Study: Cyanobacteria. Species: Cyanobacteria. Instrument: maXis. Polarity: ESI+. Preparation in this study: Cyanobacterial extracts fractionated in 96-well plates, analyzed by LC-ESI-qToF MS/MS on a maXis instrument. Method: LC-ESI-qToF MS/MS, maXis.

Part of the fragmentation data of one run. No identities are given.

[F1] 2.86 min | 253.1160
n	ProductMz	int %
1	99.9495	20
2	109.0971	21
3	125.0937	26
4	145.1027	20
5	150.0641	24
6	153.0880	30
7	166.0435	21
8	179.1041	23
9	193.0843	100
10	209.0472	26
11	213.9184	27
12	225.0728	28
13	251.0860	25
14	251.1210	44

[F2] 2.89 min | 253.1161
n	ProductMz	int %
1	106.0654	17
2	109.1004	29
3	153.0244	18
4	175.1015	17
5	189.9745	17
6	192.0955	24
7	193.0833	100
8	194.0868	18
9	195.9129	19
10	223.1357	24
11	236.1399	17
12	248.1311	18
13	251.0882	22
14	251.1215	20

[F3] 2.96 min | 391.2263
n	ProductMz	int %
1	109.0995	35
2	193.0798	18
3	193.1199	16
4	197.1164	45
5	209.0843	26
6	276.1672	17
7	289.1383	18
8	328.2047	17
9	329.1660	20
10	331.1161	21
11	331.1551	18
12	335.1531	17
13	347.1833	32
14	389.1923	100

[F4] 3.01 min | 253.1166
n	ProductMz	int %
1	193.0823	100
2	194.0852	10
3	197.1188	6
4	251.1250	4

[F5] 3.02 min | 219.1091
n	ProductMz	int %
1	91.0567	65
2	97.0279	55
3	98.9748	61
4	105.0700	49
5	109.1042	68
6	121.0067	55
7	121.0993	66
8	134.9782	60
9	139.0130	47
10	142.0781	53
11	155.1408	48
12	162.0484	78
13	173.1302	100
14	179.7915	65

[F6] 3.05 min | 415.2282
n	ProductMz	int %
1	91.0796	9
2	109.1007	24
3	123.0793	8
4	185.1133	21
5	219.0975	100
6	220.0999	19
7	237.1087	10
8	238.1129	11
9	253.1070	25
10	274.2027	8
11	300.2816	15
12	317.1549	9
13	375.2984	8
14	413.1940	16

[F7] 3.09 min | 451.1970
n	ProductMz	int %
1	109.0997	96
2	121.0688	41
3	155.1064	41
4	163.0714	40
5	175.0779	49
6	237.1042	42
7	330.1798	51
8	343.1900	55
9	353.1580	39
10	371.1812	100
11	432.0688	41
12	448.1733	43
13	448.2365	41
14	449.2131	50

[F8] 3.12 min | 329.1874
n	ProductMz	int %
1	131.0825	42
2	157.0979	38
3	175.0756	65
4	179.1007	35
5	227.1370	29
6	243.1830	36
7	248.1024	35
8	249.1091	29
9	253.1037	33
10	253.1660	31
11	271.1682	100
12	272.1657	48
13	311.1747	34
14	327.1917	31

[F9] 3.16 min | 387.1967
n	ProductMz	int %
1	181.0805	34
2	185.0816	34
3	205.1274	44
4	268.1384	43
5	280.1286	44
6	309.1267	38
7	321.1655	50
8	327.1588	51
9	329.1689	56
10	330.1726	43
11	343.1821	35
12	371.1807	35
13	385.1292	53
14	385.1950	100

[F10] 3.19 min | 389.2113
n	ProductMz	int %
1	133.0670	24
2	163.0788	23
3	179.1056	27
4	205.1300	25
5	225.0436	32
6	237.1047	32
7	271.0816	23
8	298.1879	24
9	329.1652	23
10	331.1492	26
11	373.1934	28
12	387.1330	27
13	387.1740	100
14	387.6949	25

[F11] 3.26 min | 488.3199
n	ProductMz	int %
1	189.1328	46
2	191.0950	38
3	240.2895	31
4	265.1873	32
5	285.1523	35
6	329.1705	46
7	358.1542	31
8	394.8832	33
9	413.2658	49
10	414.2674	31
11	426.1428	30
12	452.2980	30
13	471.2829	54
14	485.2343	100

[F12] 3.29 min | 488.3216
n	ProductMz	int %
1	95.0520	31
2	149.1022	25
3	211.0514	26
4	241.0773	27
5	289.1402	44
6	391.1985	24
7	413.2629	100
8	438.1338	27
9	443.1600	25
10	468.1276	23
11	470.2809	34
12	476.7787	28
13	485.2390	93
14	486.2424	50

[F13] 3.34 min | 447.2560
n	ProductMz	int %
1	128.0602	36
2	143.0880	37
3	147.0806	54
4	165.0952	35
5	250.1789	37
6	289.1389	43
7	290.1401	37
8	314.1364	43
9	329.1742	36
10	387.2220	49
11	401.1612	45
12	445.1839	69
13	445.2189	100
14	445.2945	44

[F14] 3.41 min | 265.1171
n	ProductMz	int %
1	107.0825	15
2	109.1002	14
3	123.1155	48
4	137.0961	31
5	171.1133	17
6	197.1160	80
7	198.1187	23
8	203.1407	17
9	207.1002	15
10	207.1382	26
11	219.0974	51
12	234.0930	19
13	245.1550	19
14	263.1233	100

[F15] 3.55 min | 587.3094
n	ProductMz	int %
1	203.1467	10
2	211.0923	10
3	242.0708	10
4	303.1485	11
5	305.1369	100
6	306.1378	18
7	309.1305	50
8	311.1145	10
9	322.1284	10
10	325.3407	13
11	357.1647	21
12	402.0720	11
13	585.2986	19
14	587.3163	13

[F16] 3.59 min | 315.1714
n	ProductMz	int %
1	46.9372	38
2	76.0932	32
3	109.9585	38
4	171.1006	31
5	174.1366	33
6	186.1129	37
7	200.0214	37
8	210.1450	36
9	211.1560	35
10	211.1763	33
11	215.1497	29
12	229.1550	44
13	239.1472	51
14	255.1347	100

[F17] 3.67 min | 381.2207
n	ProductMz	int %
1	109.0990	21
2	203.1060	15
3	230.0955	15
4	271.1720	16
5	305.1357	100
6	306.1419	33
7	313.0125	15
8	315.1519	16
9	319.1519	19
10	321.2197	17
11	341.1257	19
12	379.1692	17
13	379.1970	17
14	379.2484	29

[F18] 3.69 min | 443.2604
n	ProductMz	int %
1	225.1467	55
2	289.1425	61
3	295.1640	59
4	339.1956	66
5	343.1577	59
6	347.1512	60
7	357.2009	85
8	365.1227	62
9	385.1921	74
10	392.9560	64
11	400.2121	64
12	425.1249	58
13	440.2039	100
14	441.2242	91

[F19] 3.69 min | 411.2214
n	ProductMz	int %
1	84.0390	11
2	147.0821	15
3	149.0948	16
4	153.0604	14
5	155.0119	11
6	189.0098	13
7	191.1089	13
8	236.0998	13
9	257.1019	11
10	272.2118	12
11	295.1119	100
12	366.1555	16
13	404.2010	11
14	409.2528	15

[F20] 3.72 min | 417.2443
n	ProductMz	int %
1	109.0966	53
2	179.1090	40
3	229.1151	37
4	251.1563	33
5	289.1380	99
6	305.1338	38
7	317.1708	100
8	327.1595	34
9	329.1316	43
10	333.0901	38
11	355.1805	60
12	358.2048	45
13	415.1642	47
14	415.2091	88

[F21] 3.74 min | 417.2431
n	ProductMz	int %
1	109.0989	43
2	197.1233	36
3	262.0759	36
4	289.1410	43
5	317.1667	55
6	327.1558	41
7	331.1895	52
8	355.1529	50
9	357.2028	100
10	358.1702	43
11	359.2160	38
12	375.1671	41
13	415.1659	60
14	415.2050	82

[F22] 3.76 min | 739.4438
n	ProductMz	int %
1	109.0978	8
2	119.0878	7
3	141.0552	8
4	187.1594	8
5	225.1709	7
6	227.0996	14
7	262.0920	7
8	315.1503	7
9	376.2435	8
10	381.2046	100
11	381.4346	9
12	382.2067	29
13	383.2036	14
14	411.1902	11

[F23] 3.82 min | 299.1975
n	ProductMz	int %
1	117.0657	69
2	141.0529	61
3	145.1720	61
4	153.0954	60
5	163.0510	66
6	170.1099	63
7	181.8687	58
8	185.1350	58
9	219.0987	79
10	223.0971	100
11	229.1638	66
12	234.9976	61
13	241.1951	98
14	263.7284	64

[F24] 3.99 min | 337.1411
n	ProductMz	int %
1	109.1023	20
2	125.0591	15
3	137.0956	21
4	141.0159	27
5	145.1048	15
6	197.1156	99
7	219.0988	100
8	220.1011	13
9	237.1157	14
10	257.1527	13
11	271.2082	13
12	299.2028	15
13	322.2102	14
14	335.2208	14

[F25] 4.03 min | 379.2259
n	ProductMz	int %
1	109.0983	23
2	125.0555	10
3	149.0984	11
4	163.0736	15
5	215.1424	10
6	279.1127	10
7	301.1353	16
8	313.1815	13
9	317.1720	31
10	318.1756	11
11	319.1893	18
12	320.1826	11
13	376.2442	10
14	377.2294	100

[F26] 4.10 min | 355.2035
n	ProductMz	int %
1	109.1005	86
2	147.1171	33
3	194.1255	31
4	195.1029	31
5	208.1382	33
6	214.1363	30
7	261.2483	33
8	264.1064	36
9	277.1816	35
10	295.1644	88
11	298.1790	100
12	302.0532	36
13	311.1802	42
14	313.1705	65

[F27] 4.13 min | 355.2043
n	ProductMz	int %
1	96.0520	24
2	101.0026	24
3	109.0976	34
4	111.0860	32
5	242.1198	31
6	254.1329	27
7	281.1605	24
8	286.1652	24
9	295.1656	100
10	296.1668	27
11	297.1487	32
12	297.1904	33
13	313.1799	40
14	353.2385	33

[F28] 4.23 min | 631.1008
n	ProductMz	int %
1	109.0982	30
2	137.0747	25
3	149.1025	24
4	180.1176	22
5	249.1482	22
6	257.0994	25
7	466.1069	70
8	467.1025	58
9	468.0964	26
10	595.0931	100
11	596.0885	32
12	597.0815	41
13	617.3032	22
14	628.3253	22

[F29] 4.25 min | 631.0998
n	ProductMz	int %
1	139.1094	26
2	306.1177	31
3	373.1884	28
4	401.2380	27
5	466.1055	100
6	467.1041	26
7	468.0962	44
8	521.2475	28
9	549.6058	26
10	595.0962	60
11	596.0958	60
12	597.0905	51
13	629.2847	31
14	629.3296	32

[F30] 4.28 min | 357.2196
n	ProductMz	int %
1	95.0502	9
2	109.0994	12
3	184.1006	9
4	221.1126	8
5	241.1362	8
6	243.9601	11
7	257.1948	8
8	295.1641	12
9	306.9226	8
10	312.1647	11
11	338.3635	9
12	341.2017	10
13	355.1887	100
14	355.2781	11

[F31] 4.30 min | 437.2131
n	ProductMz	int %
1	121.1032	32
2	125.0623	33
3	202.1633	35
4	207.1031	40
5	249.1040	42
6	251.0270	33
7	261.1842	31
8	289.1464	31
9	309.1300	100
10	335.0510	34
11	355.1864	47
12	362.7274	32
13	435.2297	39
14	435.2681	42

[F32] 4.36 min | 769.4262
n	ProductMz	int %
1	110.1023	5
2	137.0931	4
3	169.0884	4
4	261.1647	5
5	307.2014	5
6	337.2476	4
7	340.2368	5
8	355.1883	22
9	430.2334	4
10	437.1922	100
11	438.1969	43
12	439.1994	10
13	498.8940	4
14	765.7096	5

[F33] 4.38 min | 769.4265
n	ProductMz	int %
1	355.1871	25
2	356.1893	5
3	437.1938	100
4	438.1961	33
5	439.1997	5

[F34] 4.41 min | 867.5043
n	ProductMz	int %
1	109.1150	9
2	163.1175	10
3	173.1322	10
4	241.1230	12
5	296.1817	9
6	380.8799	12
7	437.1944	58
8	438.1987	25
9	453.1662	100
10	453.2547	19
11	454.1753	16
12	455.1747	27
13	645.2770	11
14	828.3760	11

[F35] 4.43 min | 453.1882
n	ProductMz	int %
1	119.0989	73
2	149.0565	69
3	157.0910	74
4	181.0995	81
5	189.1255	67
6	212.1291	71
7	332.1290	91
8	353.0627	73
9	355.1982	100
10	370.1501	77
11	377.2411	76
12	413.2723	69
13	423.2040	76
14	434.0204	74

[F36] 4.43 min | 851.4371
n	ProductMz	int %
1	166.1026	5
2	205.1347	4
3	243.1065	5
4	253.1100	5
5	298.3400	6
6	328.2014	6
7	343.1479	5
8	437.1933	100
9	438.1973	30
10	438.3004	5
11	439.2005	14
12	440.8034	5
13	489.0661	6
14	760.4280	6

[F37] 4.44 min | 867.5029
n	ProductMz	int %
1	249.1548	8
2	263.1667	7
3	375.7311	6
4	437.1892	75
5	438.1983	10
6	453.1680	100
7	453.2525	7
8	454.1727	32
9	455.1721	11
10	481.2845	6
11	537.1405	6
12	667.3393	6
13	730.3469	6
14	865.4527	8

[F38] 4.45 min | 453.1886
n	ProductMz	int %
1	133.1028	29
2	137.0631	29
3	149.0941	44
4	165.1240	53
5	325.1829	29
6	328.1579	28
7	331.6682	28
8	333.2044	36
9	346.1851	28
10	355.1867	100
11	370.6746	28
12	373.1943	28
13	396.1674	32
14	451.2422	33

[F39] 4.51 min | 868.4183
n	ProductMz	int %
1	149.0974	10
2	179.1037	9
3	259.2833	10
4	266.1125	9
5	339.1291	10
6	357.0861	9
7	411.2628	9
8	437.1913	41
9	438.1942	20
10	453.1663	100
11	454.1695	16
12	455.1682	13
13	532.3020	9
14	793.3944	10

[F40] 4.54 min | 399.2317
n	ProductMz	int %
1	109.1014	35
2	110.1024	27
3	177.0903	27
4	186.1017	28
5	271.1263	27
6	284.1422	29
7	304.1185	27
8	319.0561	31
9	321.2022	66
10	322.2053	60
11	355.1956	27
12	357.0936	30
13	396.7017	36
14	397.1962	100

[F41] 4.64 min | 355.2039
n	ProductMz	int %
1	207.0971	35
2	211.1497	38
3	212.1631	39
4	239.1835	35
5	255.1748	37
6	277.1376	60
7	279.1266	42
8	294.1574	73
9	295.1658	66
10	297.1481	42
11	299.1784	35
12	329.9912	39
13	337.1702	47
14	353.2677	100

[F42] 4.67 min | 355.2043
n	ProductMz	int %
1	133.0652	60
2	175.1326	37
3	188.1056	31
4	212.1568	65
5	243.1154	33
6	245.0714	30
7	278.1509	41
8	288.9165	44
9	294.1621	37
10	295.1655	100
11	297.1448	73
12	308.1060	34
13	337.1768	81
14	353.2033	47

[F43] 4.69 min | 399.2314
n	ProductMz	int %
1	103.8978	71
2	109.0998	59
3	132.0417	57
4	138.9171	53
5	147.0824	60
6	153.1100	59
7	174.0629	66
8	186.9963	62
9	255.1753	69
10	317.1502	54
11	321.8855	53
12	327.1886	60
13	339.1914	60
14	397.2073	100

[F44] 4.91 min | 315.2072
n	ProductMz	int %
1	143.0957	29
2	167.0684	29
3	185.1340	31
4	191.1426	28
5	237.1722	35
6	252.9453	29
7	257.1218	29
8	271.2153	29
9	281.2126	34
10	295.1786	39
11	297.1826	100
12	299.1942	31
13	313.1731	30
14	313.2141	44

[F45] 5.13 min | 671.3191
n	ProductMz	int %
1	149.0951	5
2	277.1778	12
3	281.1007	8
4	309.1302	7
5	319.0634	4
6	349.1973	100
7	350.2006	18
8	395.1634	5
9	396.1771	5
10	547.2474	5

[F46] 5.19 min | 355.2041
n	ProductMz	int %
1	127.0756	75
2	131.0324	74
3	149.1337	91
4	163.1498	100
5	183.1267	86
6	188.1216	71
7	220.9326	97
8	261.2170	97
9	264.2420	68
10	301.7071	72
11	315.1252	77
12	323.3755	71
13	335.1707	75
14	353.2653	84

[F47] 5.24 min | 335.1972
n	ProductMz	int %
1	193.0809	5
2	213.1275	6
3	215.1451	6
4	217.1250	6
5	233.1853	5
6	253.1043	100
7	254.1077	9
8	255.1765	7
9	333.2023	14

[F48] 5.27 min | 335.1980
n	ProductMz	int %
1	151.0733	5
2	167.0859	6
3	193.1311	6
4	231.1429	8
5	233.0910	5
6	250.9573	5
7	253.1043	100
8	254.1059	6
9	255.1104	8
10	255.1764	9
11	259.1637	7
12	275.1192	6
13	333.1963	5
14	333.2393	5

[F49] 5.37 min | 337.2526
n	ProductMz	int %
1	111.0442	38
2	151.0798	53
3	207.1389	27
4	251.1026	28
5	253.1052	58
6	260.1782	28
7	267.1297	27
8	275.1801	27
9	277.2136	57
10	317.2026	38
11	319.2276	90
12	320.2244	33
13	335.1838	100
14	335.2165	90

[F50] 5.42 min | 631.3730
n	ProductMz	int %
1	139.0486	83
2	157.0535	76
3	167.1084	93
4	171.0771	83
5	327.1420	80
6	362.9290	90
7	373.1504	75
8	401.1508	76
9	415.2652	78
10	447.7188	85
11	495.2741	91
12	516.2810	85
13	534.2610	78
14	550.8111	100

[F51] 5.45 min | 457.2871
n	ProductMz	int %
1	205.0737	39
2	208.1015	38
3	221.1012	38
4	263.0794	38
5	353.1449	70
6	357.1094	39
7	371.1906	46
8	380.1808	42
9	393.1427	42
10	419.4941	45
11	432.3135	47
12	455.1966	41
13	455.2883	54
14	455.3118	100

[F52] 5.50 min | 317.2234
n	ProductMz	int %
1	149.1095	32
2	162.1067	40
3	187.1020	43
4	225.0572	30
5	246.0939	32
6	261.1420	30
7	261.2096	31
8	285.9061	33
9	296.2525	44
10	297.1934	42
11	299.1947	100
12	299.2679	58
13	300.2061	83
14	315.1571	41

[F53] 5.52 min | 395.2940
n	ProductMz	int %
1	150.0564	42
2	155.0863	30
3	202.1320	29
4	282.1493	31
5	317.2076	77
6	317.9902	33
7	318.2128	42
8	331.0081	31
9	332.6940	32
10	339.1962	56
11	367.1681	34
12	377.1974	34
13	393.2026	49
14	393.2604	100

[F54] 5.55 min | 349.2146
n	ProductMz	int %
1	121.0264	100
2	149.0924	58
3	167.0687	98
4	237.1133	53
5	259.2062	72
6	277.0440	56
7	281.0971	60
8	299.1165	53
9	310.1211	72
10	329.2504	51
11	331.1239	49
12	333.3877	58
13	347.1899	91
14	347.2522	53

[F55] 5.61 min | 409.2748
n	ProductMz	int %
1	156.0388	17
2	240.1356	6
3	269.1315	5
4	281.1346	46
5	282.1411	7
6	293.1711	6
7	320.1505	6
8	321.1661	100
9	322.1698	13
10	333.2014	6
11	391.2469	36
12	392.2519	9
13	393.2518	8
14	407.2401	25

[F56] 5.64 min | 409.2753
n	ProductMz	int %
1	156.0389	20
2	169.0462	12
3	188.0245	10
4	240.1347	24
5	269.1340	34
6	280.1620	16
7	281.1353	100
8	282.1429	19
9	283.1415	9
10	321.1658	37
11	322.1722	9
12	391.2453	21
13	392.2509	20
14	407.2370	18

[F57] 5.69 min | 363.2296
n	ProductMz	int %
1	135.0871	36
2	137.1282	30
3	158.9643	28
4	163.1451	32
5	165.0164	26
6	177.0984	26
7	226.9488	39
8	251.1754	26
9	260.3261	27
10	278.0657	31
11	305.1758	36
12	343.1620	34
13	343.2026	28
14	361.2351	100

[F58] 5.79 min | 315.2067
n	ProductMz	int %
1	100.9690	44
2	118.0738	41
3	185.0935	38
4	185.1368	38
5	188.1223	39
6	206.0595	42
7	218.1253	37
8	236.1394	36
9	238.1420	36
10	277.1975	39
11	279.2359	41
12	281.1482	44
13	313.1796	69
14	313.2294	100

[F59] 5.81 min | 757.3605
n	ProductMz	int %
1	195.0623	35
2	223.0949	42
3	281.1001	84
4	299.1085	47
5	309.1288	93
6	367.1351	100
7	385.1443	65
8	395.1655	76
9	396.1718	43
10	471.1829	65
11	481.2022	57
12	557.2191	57
13	567.2393	64
14	653.2756	33

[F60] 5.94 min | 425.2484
n	ProductMz	int %
1	176.0880	87
2	235.0951	96
3	235.1744	82
4	267.2307	84
5	283.1668	91
6	288.9175	82
7	328.9006	84
8	331.2003	91
9	343.6894	87
10	363.2469	93
11	379.1541	89
12	384.0435	100
13	384.2074	87
14	409.2995	84

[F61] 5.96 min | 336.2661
n	ProductMz	int %
1	136.0714	12
2	164.1040	27
3	165.1107	100
4	171.0999	11
5	180.0974	39
6	194.1140	87
7	195.1201	15
8	206.1131	14
9	253.1065	13
10	317.2093	19
11	318.2399	46
12	319.2452	17
13	334.2135	13
14	334.2397	13

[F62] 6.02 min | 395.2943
n	ProductMz	int %
1	131.0839	12
2	149.1316	12
3	151.0653	17
4	253.1484	17
5	267.1528	12
6	283.2039	15
7	301.2150	20
8	339.1000	13
9	363.1906	13
10	375.2508	15
11	377.2721	13
12	392.2567	14
13	393.2124	40
14	393.2625	100

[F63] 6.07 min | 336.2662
n	ProductMz	int %
1	206.1158	100
2	207.1178	8
3	318.2426	7

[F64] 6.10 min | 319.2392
n	ProductMz	int %
1	161.1010	8
2	166.0920	8
3	185.0931	6
4	217.1734	7
5	221.1453	6
6	232.1443	6
7	237.9726	9
8	242.2820	9
9	245.0526	6
10	247.0476	6
11	263.1760	6
12	301.2147	100
13	302.2196	13
14	303.2284	6

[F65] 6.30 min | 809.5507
n	ProductMz	int %
1	146.9807	4
2	321.1443	12
3	411.2694	4
4	421.2327	100
5	422.2359	20
6	423.2367	4

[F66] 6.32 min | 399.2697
n	ProductMz	int %
1	98.9866	4
2	123.9652	5
3	125.0000	5
4	173.1109	4
5	199.0722	38
6	201.0741	6
7	255.1306	7
8	278.9193	5
9	296.1929	5
10	299.1615	100
11	300.1685	16
12	301.1643	5
13	328.1917	5
14	397.2404	9

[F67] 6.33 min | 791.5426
n	ProductMz	int %
1	146.9799	5
2	203.0524	6
3	213.1009	5
4	251.0428	6
5	282.1448	7
6	321.1420	23
7	357.2217	6
8	393.2592	43
9	394.2717	17
10	397.2409	5
11	411.2797	8
12	421.2329	100
13	422.2365	18
14	637.2365	6

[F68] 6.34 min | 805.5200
n	ProductMz	int %
1	321.1447	16
2	411.2694	6
3	421.2317	100
4	422.2344	16

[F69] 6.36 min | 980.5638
n	ProductMz	int %
1	156.0396	10
2	371.0725	8
3	411.2667	11
4	421.2343	15
5	422.2362	14
6	445.8247	8
7	454.2227	9
8	522.2526	13
9	523.2848	9
10	534.5405	11
11	582.2813	100
12	583.2785	31
13	584.2754	18
14	766.8721	9

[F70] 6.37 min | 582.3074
n	ProductMz	int %
1	168.1433	23
2	208.1240	23
3	214.1397	30
4	236.1266	100
5	237.1231	27
6	277.1441	22
7	340.9537	23
8	376.1630	23
9	408.1918	30
10	409.1716	52
11	411.1715	36
12	469.2014	36
13	522.2638	51
14	523.2651	24

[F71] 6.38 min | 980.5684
n	ProductMz	int %
1	246.1289	8
2	299.1345	8
3	307.2055	11
4	355.0736	8
5	391.1836	9
6	413.2356	9
7	421.2362	12
8	455.2083	8
9	522.2585	13
10	582.2773	100
11	583.2817	45
12	584.2809	38
13	585.2847	13
14	587.2894	11

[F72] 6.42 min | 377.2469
n	ProductMz	int %
1	107.0515	72
2	189.1712	84
3	197.1346	61
4	224.1264	100
5	277.1134	58
6	280.0701	64
7	293.2044	67
8	295.1947	59
9	317.2118	81
10	333.1659	58
11	333.6674	61
12	372.8877	73
13	375.2061	89
14	375.2533	58

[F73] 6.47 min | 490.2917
n	ProductMz	int %
1	159.0818	70
2	247.0850	96
3	335.0765	64
4	358.7053	66
5	359.9201	64
6	370.8810	72
7	395.1810	89
8	412.1796	64
9	421.2265	89
10	442.1941	100
11	454.6727	71
12	456.2826	66
13	458.4364	67
14	476.2403	70

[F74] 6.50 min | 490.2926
n	ProductMz	int %
1	197.0066	49
2	227.1256	43
3	287.0621	43
4	295.2459	47
5	313.1328	64
6	407.6626	55
7	413.6954	58
8	433.2115	45
9	447.3100	57
10	448.2365	42
11	460.2070	70
12	476.1147	46
13	480.5548	47
14	488.2822	100

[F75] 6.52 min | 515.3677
n	ProductMz	int %
1	109.1022	66
2	169.1171	79
3	226.1069	85
4	226.9516	100
5	232.1079	66
6	247.1227	66
7	368.1724	82
8	377.1994	66
9	386.1489	87
10	477.0401	75
11	485.2828	73
12	507.2918	72
13	512.3161	93
14	513.2705	75

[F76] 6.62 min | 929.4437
n	ProductMz	int %
1	281.0985	57
2	367.1352	71
3	385.1451	42
4	395.1663	64
5	453.1700	54
6	471.1827	100
7	481.2046	50
8	557.2195	62
9	567.2425	71
10	568.2385	47
11	643.2548	42
12	653.2750	95
13	739.3060	62
14	825.3516	56

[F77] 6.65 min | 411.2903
n	ProductMz	int %
1	156.0392	21
2	158.0475	8
3	171.0103	10
4	197.0650	8
5	237.2851	8
6	242.0874	9
7	281.1356	100
8	282.1377	25
9	342.2074	8
10	353.2562	9
11	371.1625	13
12	393.2604	21
13	408.2877	8
14	409.2874	14

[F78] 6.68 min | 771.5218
n	ProductMz	int %
1	121.1007	96
2	201.0642	79
3	222.1343	81
4	226.9569	63
5	349.2010	100
6	402.2462	74
7	475.1408	62
8	477.2647	65
9	521.3733	65
10	615.2947	76
11	663.4393	69
12	665.4094	72
13	741.7966	63
14	754.4155	66

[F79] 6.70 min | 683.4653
n	ProductMz	int %
1	137.0882	82
2	214.1098	80
3	256.1197	71
4	291.7916	100
5	335.1122	96
6	341.1326	73
7	375.1086	98
8	375.1664	71
9	401.1613	71
10	411.2620	93
11	426.0896	87
12	519.1444	82
13	538.2736	78
14	611.3418	80

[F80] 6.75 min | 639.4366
n	ProductMz	int %
1	207.1346	96
2	243.9384	86
3	293.0652	84
4	341.2952	94
5	361.2116	100
6	365.1385	90
7	489.2104	90
8	502.2877	86
9	514.2729	88
10	546.3257	82
11	558.3331	88
12	605.3981	86
13	620.2830	94
14	636.3373	96

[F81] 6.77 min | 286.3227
n	ProductMz	int %
1	125.0933	84
2	126.9522	61
3	137.1302	49
4	175.1487	45
5	201.1596	47
6	204.0919	71
7	205.1140	45
8	207.1257	44
9	217.1231	58
10	219.0660	50
11	251.1244	43
12	256.1803	45
13	284.2924	100
14	284.3249	73

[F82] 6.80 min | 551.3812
n	ProductMz	int %
1	95.0868	42
2	141.0572	39
3	141.9830	44
4	273.0965	88
5	277.1247	45
6	288.9257	42
7	324.1488	75
8	353.6635	40
9	421.2942	100
10	448.2562	53
11	500.2411	42
12	535.2346	53
13	548.3965	56
14	549.2833	77

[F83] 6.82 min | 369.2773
n	ProductMz	int %
1	105.0715	56
2	109.1000	56
3	123.1045	51
4	133.0957	51
5	153.0901	60
6	204.0893	49
7	219.0957	51
8	221.1095	50
9	234.7411	65
10	239.0482	54
11	275.0930	60
12	309.1931	52
13	325.1786	57
14	355.2796	100

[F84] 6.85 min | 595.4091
n	ProductMz	int %
1	178.0851	63
2	262.0943	64
3	316.1583	62
4	331.1771	100
5	469.2084	66
6	478.2232	70
7	493.6713	63
8	500.1979	62
9	503.7073	68
10	515.7636	70
11	528.7402	72
12	536.2680	64
13	592.4272	86
14	593.3198	74

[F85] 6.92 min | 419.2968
n	ProductMz	int %
1	112.0469	74
2	189.0401	74
3	267.0483	86
4	277.9128	93
5	279.0554	79
6	284.0918	100
7	290.1692	74
8	293.1334	88
9	306.7272	78
10	350.8848	74
11	355.1629	81
12	363.1860	91
13	370.8808	81
14	380.7079	78

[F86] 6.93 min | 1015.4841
n	ProductMz	int %
1	226.9484	48
2	281.0979	64
3	367.1339	51
4	395.1665	57
5	481.2012	78
6	539.2021	56
7	557.2211	49
8	643.2612	100
9	653.2802	57
10	654.2856	37
11	740.3164	46
12	815.3249	46
13	825.3486	86
14	911.3964	49

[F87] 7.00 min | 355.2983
n	ProductMz	int %
1	227.1264	5
2	353.2650	100

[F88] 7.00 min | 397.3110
n	ProductMz	int %
1	117.0699	49
2	119.0809	90
3	161.1074	48
4	164.9907	60
5	199.0005	48
6	211.0660	49
7	263.1407	52
8	309.1511	49
9	310.0757	53
10	312.1927	64
11	319.2174	85
12	321.3175	52
13	383.9419	65
14	395.2813	100

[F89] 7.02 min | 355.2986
n	ProductMz	int %
1	353.2682	100

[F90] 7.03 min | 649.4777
n	ProductMz	int %
1	164.9325	82
2	221.0867	81
3	229.0711	72
4	249.1424	79
5	356.2792	75
6	371.2042	77
7	411.1552	82
8	418.2734	72
9	433.2664	74
10	435.1369	95
11	506.7778	100
12	561.7921	77
13	600.2980	74
14	635.3082	93

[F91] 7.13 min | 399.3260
n	ProductMz	int %
1	101.0227	20
2	115.1054	18
3	121.1009	18
4	135.0800	17
5	183.1079	19
6	195.1112	17
7	257.1373	17
8	271.1457	18
9	284.2191	18
10	285.2368	17
11	306.2427	20
12	381.3152	17
13	397.2089	21
14	397.2915	100
